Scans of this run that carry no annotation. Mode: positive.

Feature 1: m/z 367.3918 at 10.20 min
- LARGE (> 33 %): 284.2935
- MEDIUM (8–33 %): 201.1063 239.2530 247.1452 285.2983 312.3257 312.3502 350.3767
- SMALL (≤ 8 %): 295.2451 298.2139 313.3174

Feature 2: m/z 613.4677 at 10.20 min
- LARGE (> 33 %): 221.0459 241.0779 337.2306 423.3611 424.3609
- MEDIUM (8–33 %): 177.0880 193.1185 195.0692 224.0570 225.0472 239.0591 285.0074 411.3657 611.3437

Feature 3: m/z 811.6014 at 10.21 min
- LARGE (> 33 %): 320.1488 362.1607 380.1692
- MEDIUM (8–33 %): 184.0762 276.2306 288.1584 338.1540 344.1454 360.1467 363.1696 378.1525 381.1753 430.2938 436.2345

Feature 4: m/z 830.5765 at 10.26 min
- LARGE (> 33 %): 830.5746
- MEDIUM (8–33 %): 295.1152 335.1720 770.5549 771.5589 828.5636
- SMALL (≤ 8 %): 334.1609 339.1124 650.5571 651.5673 768.5447 827.4158 828.4165 828.6352

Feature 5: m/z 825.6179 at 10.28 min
- LARGE (> 33 %): 334.1662
- MEDIUM (8–33 %): 306.1672 332.1495 335.1663 350.1613 352.1755
- SMALL (≤ 8 %): 260.1646 283.1190 288.1610 290.1732 295.1731 770.5570 823.5623 825.6239

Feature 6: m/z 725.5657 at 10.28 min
- LARGE (> 33 %): 294.1332
- MEDIUM (8–33 %): 228.0860 237.0779 239.0904 244.1329 246.1465 290.1394 295.1352 312.1442 336.1468 340.2162 666.5279
- SMALL (≤ 8 %): 316.1109 322.2018

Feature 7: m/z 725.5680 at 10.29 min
- LARGE (> 33 %): 290.1374 294.1337
- MEDIUM (8–33 %): 220.1290 237.0749 246.1517 248.1288 266.1363 276.1248 295.1419 308.1520 312.1476 313.1450 316.1155 336.1416

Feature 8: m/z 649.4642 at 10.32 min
- LARGE (> 33 %): 649.4628
- MEDIUM (8–33 %): 213.0748 535.3221 537.3438 647.4495
- SMALL (≤ 8 %): 211.0641 214.0799 286.1413 425.2137 477.3190 536.3322 538.3413 587.4232 589.4428

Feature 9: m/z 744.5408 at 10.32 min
- LARGE (> 33 %): 744.5392
- MEDIUM (8–33 %): 742.3992 742.5132
- SMALL (≤ 8 %): 213.0747 253.1082 264.2668 269.1089 271.1203 308.1476 309.1579 630.3885 632.4137 633.4086 684.5208

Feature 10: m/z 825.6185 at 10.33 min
- LARGE (> 33 %): 334.1646 352.1759
- MEDIUM (8–33 %): 270.1472 288.1593 306.1672 316.1551 335.1659 353.1772 473.3003
- SMALL (≤ 8 %): 219.1764 289.1627 332.1484 464.3009 569.4335

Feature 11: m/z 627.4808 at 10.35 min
- LARGE (> 33 %): 211.0594 213.0769
- MEDIUM (8–33 %): 183.1240 193.0495 193.1188 195.0642 204.1789 265.1880 282.0446 337.2371 359.0254 383.3195 412.3788
- SMALL (≤ 8 %): 177.0893

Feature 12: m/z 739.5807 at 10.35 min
- LARGE (> 33 %): 308.1494
- MEDIUM (8–33 %): 234.1475 288.1216 290.1426 306.1318 309.1519 474.3741 599.4990
- SMALL (≤ 8 %): 262.1401 280.1533 291.1396 345.2368 366.1861 736.6040

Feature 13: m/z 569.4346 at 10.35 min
- LARGE (> 33 %): 219.1739 363.2698 569.4326
- MEDIUM (8–33 %): 249.1510 282.2740 291.1620 307.2041 364.2752
- SMALL (≤ 8 %): 213.0809 225.0395 231.1338 252.1521 311.3097 513.3803

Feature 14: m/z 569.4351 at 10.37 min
- LARGE (> 33 %): 363.2628 364.2657 569.4300
- MEDIUM (8–33 %): 205.1607 221.1671 270.2409 272.1031 282.2950 307.2077 310.3186 313.1808 355.0605 398.3368 550.4556

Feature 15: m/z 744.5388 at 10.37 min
- LARGE (> 33 %): 744.5379
- MEDIUM (8–33 %): 308.1495 684.5204 742.5229
- SMALL (≤ 8 %): 251.0922 269.1000 290.1364 309.1527 572.3910 632.4141 666.5305 685.5156 688.5064 742.3933

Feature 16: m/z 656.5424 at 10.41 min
- LARGE (> 33 %): 197.0810 229.1441 279.1991 297.2082 313.2741 351.2440 467.3839 477.3179 507.4157 508.4059 544.3455 545.3696
- MEDIUM (8–33 %): 177.1267 324.2545

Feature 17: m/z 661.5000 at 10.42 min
- LARGE (> 33 %): 661.4995
- MEDIUM (8–33 %): 251.0925 279.1947 316.2212 349.2431 383.2332 391.2668 405.2604 406.2712 551.3322 552.3651 658.5054 659.4618 659.5069

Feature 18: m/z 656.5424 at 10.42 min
- LARGE (> 33 %): 225.0760 228.0958 239.2381 251.2003 256.2334 264.1271 279.1930 311.2185 313.2728 380.3040 432.2236 457.3358 467.3687 507.4047

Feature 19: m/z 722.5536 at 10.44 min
- LARGE (> 33 %): 234.1542 262.1443 290.1384 308.1478
- MEDIUM (8–33 %): 216.1380 235.1405 244.1324 250.1460 263.1442 291.1502 306.1289 320.2085 326.1601 610.3115

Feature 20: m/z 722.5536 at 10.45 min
- LARGE (> 33 %): 262.1425 290.1369 308.1483 470.3540
- MEDIUM (8–33 %): 218.1504 234.1525 241.1905 244.1327 280.1587 309.1583 326.1578 340.2112 423.3686 452.3358

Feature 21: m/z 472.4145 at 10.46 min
- LARGE (> 33 %): 284.2928 366.3730
- MEDIUM (8–33 %): 285.2991 367.3834
- SMALL (≤ 8 %): 230.1930 255.2148 284.3409 299.2257 364.3560 380.3441 399.1785 441.3633 469.3793 472.4144

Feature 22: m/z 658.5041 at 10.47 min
- LARGE (> 33 %): 656.4897 658.4999
- MEDIUM (8–33 %): 544.3598 546.3759
- SMALL (≤ 8 %): 225.0764 264.1228 265.1290 297.2025 432.2356 434.2469 467.3663 545.3622 547.3768 548.4109

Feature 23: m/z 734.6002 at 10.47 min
- LARGE (> 33 %): 345.1809 346.1853
- MEDIUM (8–33 %): 173.1317 244.1315 273.2004 288.1283 290.1336 306.1348 308.1499 317.1865 335.1972 363.1908 474.3786 701.5856

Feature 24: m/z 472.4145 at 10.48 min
- LARGE (> 33 %): 284.2951 285.2975 366.3746 367.3799
- SMALL (≤ 8 %): 180.1930 206.1588 267.2651 283.7570 351.3082 368.3907 370.8736 434.4397 456.4099 472.4084

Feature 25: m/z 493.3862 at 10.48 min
- LARGE (> 33 %): 381.2618 493.3875
- MEDIUM (8–33 %): 269.1361 382.2639
- SMALL (≤ 8 %): 182.0616 223.1384 270.1373 270.3075 276.7852 345.2258 382.3101 405.3741 434.3988 457.0601

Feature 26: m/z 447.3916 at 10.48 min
- LARGE (> 33 %): 211.1501 239.1790 393.3516
- MEDIUM (8–33 %): 192.1939 197.1303 253.1954 258.1936 299.2767 329.3146 337.2991 353.3277 355.3034 394.3574 411.3667

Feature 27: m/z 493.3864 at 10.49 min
- LARGE (> 33 %): 381.2607 493.3875
- MEDIUM (8–33 %): 269.1366 382.2641
- SMALL (≤ 8 %): 210.1325 223.1288 239.2081 280.0918 288.0826 299.2352 322.1437 383.2742 406.2251 460.3386

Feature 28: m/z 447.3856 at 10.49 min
- LARGE (> 33 %): 393.3505
- MEDIUM (8–33 %): 185.1328 199.1494 211.1467 213.1740 225.1663 239.1763 253.1936 281.2268 295.2384 383.3661 394.3553 411.3631 412.3652

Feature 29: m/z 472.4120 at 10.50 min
- LARGE (> 33 %): 284.2965 366.3727 367.3836
- MEDIUM (8–33 %): 199.1429 266.2845 285.2934 299.2705 390.3587 426.3299
- SMALL (≤ 8 %): 257.2458 338.3405 339.3042 344.1293 455.0436

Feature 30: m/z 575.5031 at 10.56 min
- LARGE (> 33 %): 189.1604 225.1873 235.1662 253.1782 271.1923 313.2845 405.3080 465.3133 515.4194 517.3996 517.4372 518.4238 573.4501 575.4982

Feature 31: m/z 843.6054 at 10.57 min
- LARGE (> 33 %): 843.6049
- MEDIUM (8–33 %): 217.1025 761.6088 762.6068 783.5740 784.5797
- SMALL (≤ 8 %): 187.1170 206.1269 216.0189 239.1133 259.2063 575.5012 676.4344 841.4393

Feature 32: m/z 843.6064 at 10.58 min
- LARGE (> 33 %): 843.6044
- MEDIUM (8–33 %): 217.1010 761.6013 762.5951 783.5859 784.5812
- SMALL (≤ 8 %): 279.1611 338.0809 375.7876 419.2824 437.1748 539.2236 672.4558 731.4858

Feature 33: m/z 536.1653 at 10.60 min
- LARGE (> 33 %): 299.0628 344.9769
- MEDIUM (8–33 %): 223.0627 239.0951 281.0526 282.2806 283.0286 300.0622 301.0609 341.0158 359.0271 361.0306 415.0330
- SMALL (≤ 8 %): 345.9706

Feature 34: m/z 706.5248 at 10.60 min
- LARGE (> 33 %): 594.4026 706.5245
- MEDIUM (8–33 %): 177.0887 266.1774 337.2319 344.1897 380.2022 436.2716 448.3419 548.4048 550.4121 595.3976 604.4562 703.4959

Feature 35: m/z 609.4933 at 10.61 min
- LARGE (> 33 %): 439.2011 495.2643
- MEDIUM (8–33 %): 183.1440 244.2158 251.2345 310.3102 313.2728 333.2076 383.1436 440.2038 496.2703 497.2765 551.3274 552.3316

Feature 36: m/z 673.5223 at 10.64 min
- LARGE (> 33 %): 177.0889 193.1197 265.1749 337.2331
- MEDIUM (8–33 %): 178.0871 266.1842 338.2385 425.3187 497.3796 671.5125
- SMALL (≤ 8 %): 194.1298 353.2650 426.3187 616.4670

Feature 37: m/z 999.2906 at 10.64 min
- LARGE (> 33 %): 355.0696 356.0701 429.0867
- MEDIUM (8–33 %): 281.0520 285.0062 299.0615 357.0692 359.0276 360.0287 371.0994 372.1024 373.0851 430.0857 445.1180

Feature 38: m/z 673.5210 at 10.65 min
- LARGE (> 33 %): 177.0878 193.1193 265.1772 337.2332
- MEDIUM (8–33 %): 178.0909 338.2374 355.2376 425.3216 497.3762 671.4919 671.5186
- SMALL (≤ 8 %): 296.2553 339.2429 670.5195

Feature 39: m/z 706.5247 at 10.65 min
- LARGE (> 33 %): 265.1806 706.5244
- MEDIUM (8–33 %): 177.0898 208.1439 225.0439 244.1273 337.2357 408.2030 425.3230 492.3282 550.4203 594.4045 595.4088 647.5870

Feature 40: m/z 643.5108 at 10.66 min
- LARGE (> 33 %): 177.0884 193.1192 337.2338 497.3814
- MEDIUM (8–33 %): 178.0902 194.1221 338.2378 353.2687 377.3209 498.3831 641.5123
- SMALL (≤ 8 %): 283.2615 339.2331 641.4263

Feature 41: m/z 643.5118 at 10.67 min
- LARGE (> 33 %): 177.0897 193.1201 337.2361 497.3815
- MEDIUM (8–33 %): 178.0936 194.1227 209.1465 338.2376 353.2636 498.3811 641.4966
- SMALL (≤ 8 %): 355.0669 355.2422 365.1931

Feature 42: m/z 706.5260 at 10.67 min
- LARGE (> 33 %): 594.3998 706.5199
- MEDIUM (8–33 %): 177.0879 265.1817 337.2301 360.0263 377.3199 434.3014 474.3244 548.3812 550.4151 703.4201 703.5181 704.5162

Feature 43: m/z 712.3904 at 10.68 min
- LARGE (> 33 %): 710.3765 712.3917
- SMALL (≤ 8 %): 190.1278 217.1225 270.0923 387.3575 401.2191 457.3543 503.3626 659.5039 680.5961 708.5331 709.5220 710.1390

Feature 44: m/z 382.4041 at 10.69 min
- LARGE (> 33 %): 382.4051
- SMALL (≤ 8 %): 186.1811 201.2040 242.2499 252.0574 259.2380 273.1560 284.3030 326.1430 353.9524 366.1719

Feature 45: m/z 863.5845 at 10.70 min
- LARGE (> 33 %): 863.5816
- MEDIUM (8–33 %): 293.1039 311.1149 355.0707 803.5826 861.5654
- SMALL (≤ 8 %): 225.0514 275.2099 293.1776 391.2007 618.5077 691.4399 801.5574 859.5975

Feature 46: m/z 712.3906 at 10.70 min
- LARGE (> 33 %): 710.3764 712.3921
- SMALL (≤ 8 %): 229.1621 231.1180 277.2278 362.3510 363.1692 377.3059 378.3234 380.3667 426.3940 533.4277 575.5096 657.5105

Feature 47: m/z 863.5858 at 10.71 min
- LARGE (> 33 %): 863.5806
- MEDIUM (8–33 %): 257.2282 299.0695 311.1140 359.0258 802.5625 803.5486 804.5698 859.5881 861.5741
- SMALL (≤ 8 %): 291.0846 293.0934 355.0865 434.2249

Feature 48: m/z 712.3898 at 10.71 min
- LARGE (> 33 %): 710.3784 712.3876
- SMALL (≤ 8 %): 189.1604 190.1740 262.2471 277.1794 280.2277 291.2043 301.1021 362.3383 419.3169 429.2895 595.4833 657.4952

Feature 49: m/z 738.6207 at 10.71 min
- LARGE (> 33 %): 738.6213
- MEDIUM (8–33 %): 279.1323 308.1496 309.1335 391.2478 411.3127 474.3945 493.4071 521.3958 567.3181 575.4431 677.5468 735.4537 736.6205

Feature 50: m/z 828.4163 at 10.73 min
- LARGE (> 33 %): 828.4233
- MEDIUM (8–33 %): 205.1932 216.1536 242.1650 261.2206 263.1068 277.2130 306.1666 430.3359 510.4079 522.1923 531.3691 545.3588 681.5248

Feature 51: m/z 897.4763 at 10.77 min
- LARGE (> 33 %): 563.2269 619.2903 675.3547
- MEDIUM (8–33 %): 205.1240 415.1692 415.2075 416.1890 471.2372 564.2312 565.2415 620.2872 676.3852 677.3663 711.2685

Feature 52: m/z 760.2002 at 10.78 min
- LARGE (> 33 %): 299.0591 300.0602 355.0721 356.0718 757.5738 758.5748
- MEDIUM (8–33 %): 222.0803 223.0650 225.0433 357.0609 358.0769 359.0318 360.0287 373.0817

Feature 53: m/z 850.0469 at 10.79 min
- LARGE (> 33 %): 355.0661 807.9969
- MEDIUM (8–33 %): 175.1506 276.0974 281.0474 283.0392 286.0172 303.0269 342.0226 356.0762 357.0623 362.1602 608.4510 809.0078

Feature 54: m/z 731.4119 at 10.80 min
- LARGE (> 33 %): 521.3810 731.4149
- MEDIUM (8–33 %): 279.1290 294.1959 336.0417 391.2565 392.2611 407.7802 432.3474 539.4077 569.3034 570.3084 600.4686 651.5278

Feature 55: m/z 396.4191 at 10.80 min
- LARGE (> 33 %): 396.4154
- MEDIUM (8–33 %): 394.4103
- SMALL (≤ 8 %): 181.0856 367.3288

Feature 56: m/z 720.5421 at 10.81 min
- LARGE (> 33 %): 720.5426
- MEDIUM (8–33 %): 234.1658 260.1245 393.2861 452.2968 478.2723 548.3908 564.4217 608.4267 609.4330
- SMALL (≤ 8 %): 387.0775 439.3477 496.3159 610.4216

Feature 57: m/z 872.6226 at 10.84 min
- LARGE (> 33 %): 872.6206
- MEDIUM (8–33 %): 812.5917 870.5986
- SMALL (≤ 8 %): 178.0941 255.1639 305.1052 319.1845 323.1159 362.1568 456.2760 510.2369 528.2399 813.5990 870.8928

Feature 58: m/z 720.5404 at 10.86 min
- LARGE (> 33 %): 608.4123 720.5376
- MEDIUM (8–33 %): 278.1409 436.2672 437.2715 496.2914 609.4199
- SMALL (≤ 8 %): 390.2713 452.3087 453.3053 497.2955 497.3136 548.3924 610.4319

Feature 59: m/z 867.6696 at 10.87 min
- LARGE (> 33 %): 362.1604 380.1694
- MEDIUM (8–33 %): 259.2434 274.1466 288.1635 323.1225 327.2331 335.2162 355.0653 359.0224 363.1505 378.1602 381.1686 436.2326

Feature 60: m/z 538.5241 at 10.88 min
- LARGE (> 33 %): 208.2065 209.2061
- MEDIUM (8–33 %): 191.1754 196.2095 226.2167 264.2621 282.2801 313.3448 362.1737 416.3897 422.4274 470.3931 492.5011
- SMALL (≤ 8 %): 210.2143

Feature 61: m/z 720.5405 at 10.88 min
- LARGE (> 33 %): 608.4156 720.5392
- MEDIUM (8–33 %): 496.2884 609.4188
- SMALL (≤ 8 %): 262.1504 278.1421 324.1371 384.1668 390.2652 436.2698 454.2778 497.2917 548.3893 610.4256

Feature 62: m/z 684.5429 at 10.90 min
- LARGE (> 33 %): 239.0551
- MEDIUM (8–33 %): 177.0232 193.0499 195.0649 221.0465 222.0489 223.0554 231.1719 240.0593 251.1247 387.2522 406.2570 681.5121 682.5038

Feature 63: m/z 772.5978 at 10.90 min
- LARGE (> 33 %): 265.0713 267.0847 511.3581
- MEDIUM (8–33 %): 219.1771 221.0839 243.0590 249.0717 268.0953 283.0788 285.0954 350.1889 377.3430 480.3257 481.3473

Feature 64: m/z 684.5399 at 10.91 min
- LARGE (> 33 %): 239.0557
- MEDIUM (8–33 %): 193.0645 221.0416 241.0655 257.0726 295.1161
- SMALL (≤ 8 %): 211.0633 240.0653 248.2489 249.1097 259.2367 267.2062 267.2811 333.1689

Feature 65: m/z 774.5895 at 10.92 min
- LARGE (> 33 %): 221.0770 249.0720 267.0882 355.0701 511.3549 512.3571 555.4208 772.5833 774.5894
- MEDIUM (8–33 %): 293.1857 359.0266 477.3040 482.3375 745.5915

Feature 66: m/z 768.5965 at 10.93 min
- LARGE (> 33 %): 265.0643 278.1389 312.1462 350.2044 424.2712 425.2734 442.2872 480.3323 554.4039 764.6417 765.6390 766.6427
- MEDIUM (8–33 %): 351.2015 526.4129

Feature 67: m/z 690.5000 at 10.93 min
- LARGE (> 33 %): 577.3804 690.5033
- MEDIUM (8–33 %): 238.2146 353.1156 578.3800 579.3834 607.4092
- SMALL (≤ 8 %): 179.1101 241.0489 314.2989 396.3757 577.5111 598.4969 688.5999

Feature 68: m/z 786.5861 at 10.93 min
- LARGE (> 33 %): 786.5864
- MEDIUM (8–33 %): 281.1097 674.4501 699.5555 784.5612
- SMALL (≤ 8 %): 184.0764 351.1599 457.3252 552.3503 599.4915 618.4366 660.4820 672.4477 783.4958

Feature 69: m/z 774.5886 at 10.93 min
- LARGE (> 33 %): 355.0727 391.2851 772.5796 774.5862
- MEDIUM (8–33 %): 225.0471 228.1797 267.0940 285.0964 392.2947 511.3708 512.3690 555.4221 578.4024 645.4423

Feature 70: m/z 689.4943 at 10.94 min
- LARGE (> 33 %): 577.3724 689.4943
- MEDIUM (8–33 %): 578.3753
- SMALL (≤ 8 %): 195.0644 207.1016 221.0493 222.0488 223.0559 241.0690 295.1146 465.2454 466.2470 579.3848 686.5547

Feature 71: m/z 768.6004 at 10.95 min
- LARGE (> 33 %): 250.1465 278.1406 322.1286 350.1954 368.2051 391.2847 424.2677 425.2697 480.3364 502.3966 764.6384 765.6432 766.6290
- MEDIUM (8–33 %): 452.3368

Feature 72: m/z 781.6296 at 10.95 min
- LARGE (> 33 %): 218.1526 246.1465 290.1405 336.1435
- MEDIUM (8–33 %): 244.1348 247.1556 274.1388 316.1122 318.1331 334.1289 337.1488 338.1538 392.1982 779.6591

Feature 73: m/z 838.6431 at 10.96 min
- LARGE (> 33 %): 761.6129 762.6015 838.6547
- MEDIUM (8–33 %): 194.9838 323.1718 370.2792 396.2143 407.2402 477.2940 610.4741 632.2155 763.5883 795.5900 836.6176

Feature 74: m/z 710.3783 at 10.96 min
- LARGE (> 33 %): 710.3715
- MEDIUM (8–33 %): 191.1267 206.0329 211.2063 241.1410 257.2271 297.1651 337.2715 348.3216 363.3415 531.4015 604.4636
- SMALL (≤ 8 %): 300.2003 526.4650

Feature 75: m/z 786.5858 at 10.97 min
- LARGE (> 33 %): 786.5861
- MEDIUM (8–33 %): 784.5660
- SMALL (≤ 8 %): 235.0973 241.0694 246.1484 279.0883 290.1371 323.2262 336.1404 337.1523 351.2175 672.4415 674.4575 675.4638

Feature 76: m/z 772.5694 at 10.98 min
- LARGE (> 33 %): 391.2797 772.5684
- MEDIUM (8–33 %): 249.0850 311.1931 323.1369 335.2216 392.2830 426.2757 444.2932
- SMALL (≤ 8 %): 210.0724 299.1831 312.1409 319.2623 341.1486

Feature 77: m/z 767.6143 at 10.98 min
- LARGE (> 33 %): 276.1228 278.1412 304.1153 322.1289 764.6438 765.6435
- MEDIUM (8–33 %): 250.1409 279.1478 323.1346 334.2086 424.2746 480.3286 502.4065 503.4088

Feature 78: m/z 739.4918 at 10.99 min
- LARGE (> 33 %): 739.4882
- MEDIUM (8–33 %): 392.2614 736.5988
- SMALL (≤ 8 %): 279.1302 391.2608 476.3797 500.3912 521.3958 522.3925 599.5060 623.4620 680.5432 737.5823 737.6385

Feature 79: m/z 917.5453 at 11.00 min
- LARGE (> 33 %): 534.2241 840.4993 899.5211 900.5324 901.5286
- MEDIUM (8–33 %): 490.3811 593.2880 603.5228 634.9991 641.2993 746.3341 840.5653 883.5247 885.5475

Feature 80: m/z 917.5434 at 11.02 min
- LARGE (> 33 %): 271.2399 355.0717 533.4237 534.2482 605.1251 611.2614 625.4460 642.2305 646.3099 883.5984 899.5194 900.5335 902.5415 917.5411

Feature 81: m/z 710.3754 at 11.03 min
- LARGE (> 33 %): 710.3796
- MEDIUM (8–33 %): 207.1788 362.3469 406.3039 423.3691 447.3680 507.3331 595.4735 599.4843 672.6040 706.5457 707.5070 707.5532 708.5454

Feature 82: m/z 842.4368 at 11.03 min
- LARGE (> 33 %): 842.4382
- MEDIUM (8–33 %): 249.1084 261.1295 321.0984 337.1267 360.8435 607.5121 756.4155 758.3994 762.6125 763.6264 784.5728 785.5586 839.6658

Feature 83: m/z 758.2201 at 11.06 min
- LARGE (> 33 %): 239.0951 299.0614 359.0273 415.0380
- MEDIUM (8–33 %): 225.0426 281.0510 300.0628 341.0201 355.0731 356.0728 357.0688 360.0301 416.0366 429.0869

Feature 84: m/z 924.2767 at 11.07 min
- LARGE (> 33 %): 355.0664 922.0095
- MEDIUM (8–33 %): 299.0598 359.0212
- SMALL (≤ 8 %): 225.0468 239.0951 285.0019 357.0742 371.0993 373.0753 374.0502 429.0833 430.0896 431.0796

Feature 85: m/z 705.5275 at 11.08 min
- LARGE (> 33 %): 705.5284
- MEDIUM (8–33 %): 233.0831 261.1189 323.1767 325.2015 357.0569 359.0303 361.0228 578.3774 593.3925 640.5461 645.4935 703.5052 703.5452

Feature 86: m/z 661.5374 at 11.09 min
- LARGE (> 33 %): 546.3771 659.5137 661.5366
- MEDIUM (8–33 %): 260.1242 298.1849 317.0605 334.0470 342.1245 362.2396 377.2823 434.2629 547.3852 551.3221 600.5972

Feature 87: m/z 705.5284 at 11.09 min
- LARGE (> 33 %): 705.5217
- MEDIUM (8–33 %): 245.1070 282.2456 294.1653 299.0659 300.0607 325.1959 350.1437 355.0689 533.3849 645.5012 655.4572 703.5282 703.5835

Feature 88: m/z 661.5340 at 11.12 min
- LARGE (> 33 %): 659.5201 661.5368
- MEDIUM (8–33 %): 321.2382 327.3084 364.3575 370.2496 547.3824
- SMALL (≤ 8 %): 220.1311 351.2488 440.3927 495.2766 528.4615 552.3081 632.9296

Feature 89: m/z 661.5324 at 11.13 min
- LARGE (> 33 %): 659.5201 661.5318
- MEDIUM (8–33 %): 239.1258 245.0949 246.2412 321.2355 343.3159 353.0555 362.3397 364.3604 376.2431 417.2437 438.0399 547.3824

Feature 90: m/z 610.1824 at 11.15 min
- LARGE (> 33 %): 239.0946 285.0083 299.0605 355.0691 356.0695
- MEDIUM (8–33 %): 221.0836 266.9963 281.0514 286.0104 300.0587 357.0666 400.9835 415.0349 418.9947

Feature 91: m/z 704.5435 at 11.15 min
- LARGE (> 33 %): 286.1428 304.1543 322.1652 350.1570 434.2879 462.2814
- MEDIUM (8–33 %): 185.0955 190.1209 245.1159 263.1278 355.0698 435.2933 480.2895 704.5376

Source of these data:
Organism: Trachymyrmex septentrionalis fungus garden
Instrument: maXis
This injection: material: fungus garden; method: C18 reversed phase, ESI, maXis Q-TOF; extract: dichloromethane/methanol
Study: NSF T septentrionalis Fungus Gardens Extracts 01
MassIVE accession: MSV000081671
